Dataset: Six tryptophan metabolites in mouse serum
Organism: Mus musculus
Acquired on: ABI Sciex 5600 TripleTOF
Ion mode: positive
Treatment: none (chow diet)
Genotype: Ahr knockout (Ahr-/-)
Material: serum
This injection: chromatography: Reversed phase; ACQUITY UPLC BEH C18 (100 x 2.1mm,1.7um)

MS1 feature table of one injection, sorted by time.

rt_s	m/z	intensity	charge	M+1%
591	595.3646	4.2e2	-	-
591	311.1474	4.2e2	-	-
591	163.0748	3.7e2	-	-
591	441.2079	3.4e2	-	-
591	373.1837	2.4e2	-	-
591	149.0231	1.4e2	-	-
591	195.9116	1.3e2	-	-
591	116.0703	8.0e1	-	-
593	524.2014	1.2e3	-	-
593	448.3073	9.9e2	-	-
593	353.2434	7.6e2	-	-
593	464.2837	7.5e2	-	-
593	315.1334	3.2e2	-	-
593	412.2326	1.8e2	-	-
593	512.2727	1.4e2	-	-
593	190.9322	1.3e2	-	-
593	195.1385	8.4e1	-	-
596	247.0921	8.5e2	-	-
596	171.1006	4.0e2	-	-
596	522.2851	3.8e2	-	-
596	366.1378	3.8e2	-	-
596	299.1397	3.4e2	-	-
596	413.2647	3.1e2	-	-
596	317.1449	1.9e2	-	-
596	520.2686	1.6e2	-	-
598	117.9342	2.2e2	-	-
598	186.9552	1.5e2	-	-
601	445.2531	2.6e2	-	-
604	972.4785	1.1e3	-	-
604	972.5866	8.6e2	-	-
604	971.9225	7.9e2	-	-
604	972.6972	7.3e2	-	-
604	445.2571	5.5e2	-	-
604	990.0373	2.1e2	-	-
604	455.3148	1.8e2	-	-
606	425.1683	9.7e2	-	-
606	946.2672	3.9e2	-	-
606	249.1103	3.4e2	-	-
606	293.1349	2.1e2	-	-
606	355.2110	2.0e2	-	-
